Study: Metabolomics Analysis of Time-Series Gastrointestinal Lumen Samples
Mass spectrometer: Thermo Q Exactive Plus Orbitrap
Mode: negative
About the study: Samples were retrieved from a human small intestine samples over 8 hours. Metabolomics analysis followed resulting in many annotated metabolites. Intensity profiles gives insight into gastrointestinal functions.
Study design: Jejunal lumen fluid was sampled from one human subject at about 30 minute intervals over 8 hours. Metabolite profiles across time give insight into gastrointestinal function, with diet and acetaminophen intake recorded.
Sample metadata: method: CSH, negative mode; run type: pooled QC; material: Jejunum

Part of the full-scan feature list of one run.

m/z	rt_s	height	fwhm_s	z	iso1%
156.9956	4	1.7e5	21	-	-
213.0884	6	1.2e5	5	-	-
118.9677	6	1.4e5	3	-	-
212.9255	7	2.3e5	7	-	-
211.2258	7	1.6e5	3	-	-
237.8697	8	1.4e5	6	-	-
135.0339	9	1.7e5	4	-	-
316.9223	11	1.4e5	2	-	-
234.8704	11	1.1e5	5	-	-
336.8969	11	1.1e5	4	-	-
238.9103	11	1.1e5	3	-	-
212.0146	12	1.1e6	6	1	10
212.0198	13	9.2e5	5	-	-
262.0196	13	1.2e5	16	-	-
246.9798	15	1.4e5	3	-	-
213.1327	15	1.4e5	19	-	-
212.1259	16	3.8e5	4	-	-
212.9259	16	2.9e5	2	-	-
211.2261	16	2.0e5	2	-	-
212.0512	17	2.1e5	11	-	-
212.0991	17	1.6e5	11	-	-
114.9345	17	8.6e5	14	-	-
137.0257	17	2.9e5	5	-	-
212.9256	18	2.7e5	3	-	-
139.0052	18	2.0e5	6	-	-
158.8692	18	1.9e5	13	-	-
211.2262	18	1.8e5	3	-	-
147.9447	18	1.7e5	11	-	-
237.8698	18	1.2e5	2	-	-
336.9627	19	1.1e5	2	-	-
160.8666	19	1.5e5	9	-	-
256.2350	20	1.8e5	10	-	-
144.9727	20	2.1e5	2	-	-
512.2662	21	4.6e5	1	-	-
263.6269	21	3.8e5	2	-	-
367.2422	21	1.0e6	2	1	19
212.1270	21	8.2e5	2	-	-
132.8661	21	6.4e5	4	-	-
255.6294	21	5.5e5	2	-	-
136.8612	21	1.6e5	2	-	-
135.0433	22	1.1e6	1	-	-
564.0792	22	1.1e6	2	-	-
429.0475	22	1.0e6	2	-	-
123.9003	22	1.0e6	9	-	-
155.0080	22	9.4e5	2	-	-
137.0209	22	8.1e5	2	-	-
447.0580	22	7.8e5	1	-	-
125.8981	22	4.8e5	4	-	-
187.0403	22	4.7e5	1	-	-
134.8632	22	3.7e5	3	-	-
359.0751	22	3.3e5	3	-	-
215.0659	22	3.1e5	2	-	-
161.0225	22	2.9e5	1	-	-
181.0490	22	1.8e5	3	-	-
176.0385	22	1.7e5	2	-	-
213.1338	22	1.3e5	11	-	-
269.0652	22	1.3e5	4	-	-
195.8091	22	9.6e5	2	-	-
189.0025	22	7.8e5	2	-	-
270.9905	22	7.1e5	2	-	-
274.9856	22	6.6e5	2	-	-
153.0176	22	5.4e5	3	-	-
539.1358	22	5.1e5	2	-	-
233.0110	22	4.2e5	2	-	-
369.0267	22	4.1e5	2	-	-
117.0175	22	4.1e5	2	-	-
317.0320	22	3.5e5	2	-	-
169.8323	22	3.2e5	3	-	-
167.8349	22	2.6e5	2	-	-
173.0802	22	2.0e5	3	-	-
282.2505	22	1.8e5	1	-	-
165.0175	22	1.6e5	4	-	-
145.0488	22	1.5e5	3	-	-
245.0112	23	1.1e6	2	-	-
204.9797	23	1.1e6	2	-	-
283.0273	23	8.7e5	3	-	-
242.9954	23	8.5e5	2	-	-
246.9904	23	8.1e5	2	-	-
187.0958	23	7.7e5	4	-	-
459.0947	23	7.5e5	1	-	-
187.0054	23	6.0e5	2	-	-
378.0865	23	5.3e5	3	-	-
512.3027	23	4.7e5	2	-	-
263.0161	23	4.5e5	2	-	-
261.0062	23	4.4e5	2	-	-
287.0217	23	4.2e5	2	-	-
137.0338	23	4.2e5	1	-	-
259.0268	23	4.1e5	1	-	-
163.0383	23	3.2e5	3	-	-
165.0540	23	3.0e5	2	-	-
187.1071	23	2.6e5	3	-	-
133.0488	23	2.4e5	3	-	-
157.0491	23	1.6e5	4	-	-
116.0746	23	1.1e6	3	-	-
897.6178	23	1.0e6	2	-	-
186.1119	23	9.6e5	3	-	-
352.0844	23	7.7e5	2	-	-
243.1700	23	6.9e5	2	-	-
947.5991	23	6.2e5	2	-	-
378.1001	23	5.7e5	2	1	25
229.1543	23	4.3e5	2	-	-
423.0009	23	4.2e5	2	-	-
462.2837	23	4.0e5	2	-	-
245.1492	23	3.9e5	2	-	-
129.0539	23	3.6e5	3	-	-
213.1228	23	3.3e5	3	-	-
261.1231	23	3.1e5	2	-	-
231.1337	23	3.1e5	2	-	-
261.1330	23	3.0e5	2	-	-
121.0277	23	2.8e5	3	-	-
114.9345	24	1.0e6	9	-	-
116.9327	24	8.1e5	11	-	-
481.2420	24	7.5e5	3	-	-
517.2810	24	5.4e5	1	-	-
293.1751	24	4.5e5	2	-	-
124.5745	24	3.9e5	2	-	-
856.3981	24	3.7e5	2	-	-
503.1595	24	1.0e6	2	-	-
563.1800	24	1.0e6	2	-	-
325.1825	24	9.4e5	1	-	-
311.1671	24	8.6e5	2	-	-
243.0608	24	8.3e5	2	-	-
239.0759	24	8.2e5	2	-	-
277.0719	24	7.5e5	2	-	-
387.1125	24	7.1e5	2	-	-
567.1698	24	6.3e5	3	-	-
253.0917	24	5.6e5	2	-	-
289.0698	24	5.3e5	3	-	-
323.0965	24	5.1e5	2	-	-
630.3822	24	4.3e5	2	-	-
209.0638	24	3.4e5	2	-	-
227.1385	24	3.3e5	3	-	-
139.0052	24	3.0e5	2	-	-
125.0226	24	3.0e5	3	-	-
143.1060	24	2.7e5	3	-	-
313.1127	24	1.6e5	2	-	-
131.0331	24	9.0e5	2	-	-
116.0699	24	7.1e5	2	-	-
119.0332	24	6.9e5	3	-	-
477.1016	24	6.1e5	2	-	-
205.0508	24	6.0e5	2	-	-
311.0756	24	5.3e5	3	-	-
149.0437	24	5.0e5	2	-	-
213.0158	24	4.4e5	2	-	-
352.1021	24	4.1e5	2	-	-
151.0243	24	4.1e5	2	-	-
221.0651	24	4.1e5	2	-	-
209.0207	24	3.5e5	2	-	-
195.0858	24	3.3e5	2	-	-
198.0571	24	3.2e5	2	-	-
469.1117	24	3.1e5	5	-	-
183.0050	24	3.1e5	1	-	-
223.0806	24	3.0e5	2	-	-
371.1187	24	2.7e5	2	-	-
207.0663	24	2.6e5	2	-	-
267.1071	24	2.4e5	1	-	-
304.2089	24	2.2e5	3	-	-
261.0593	24	1.4e5	2	-	-
219.0495	25	1.1e6	2	-	-
271.1022	25	9.9e5	2	-	-
349.0911	25	8.3e5	4	-	-
237.0602	25	8.0e5	2	-	-
177.0388	25	7.7e5	2	-	-
307.0810	25	6.7e5	2	-	-
147.0282	25	6.5e5	3	-	-
312.1650	25	6.4e5	1	-	-
164.0335	25	5.5e5	2	-	-
173.0074	25	5.3e5	2	-	-
225.0601	25	5.3e5	2	-	-
305.0499	25	5.3e5	2	-	-
299.1023	25	5.0e5	3	-	-
142.9969	25	4.8e5	2	-	-
350.0859	25	4.1e5	3	-	-
241.0815	25	3.8e5	3	-	-
263.0759	25	3.4e5	3	-	-
337.0548	25	3.2e5	2	-	-
397.0757	25	3.2e5	3	-	-
323.0757	25	2.8e5	2	-	-
319.0807	25	2.4e5	6	-	-
197.0662	25	2.2e5	2	-	-
165.0740	25	2.2e5	4	-	-
287.0546	25	6.9e5	5	1	25
157.0852	25	5.3e5	4	-	-
201.1117	25	3.4e5	3	-	-
309.0602	25	2.9e5	4	-	-
246.0735	25	1.6e5	3	-	-
153.0539	26	2.5e5	2	-	-
166.0491	26	2.1e5	3	-	-
244.0633	26	1.8e5	6	-	-
287.1598	26	3.0e5	4	-	-
197.1167	26	3.0e5	1	-	-
415.1015	26	2.6e5	3	-	-
116.0772	26	2.6e5	2	-	-
214.0796	27	8.5e5	4	-	-
203.0810	27	8.2e5	4	-	-
329.2318	27	8.0e5	3	-	-
205.0426	27	7.2e5	4	-	-
496.2718	27	7.1e5	2	-	-
913.6134	27	6.2e5	2	1	47
285.1804	27	6.2e5	2	-	-
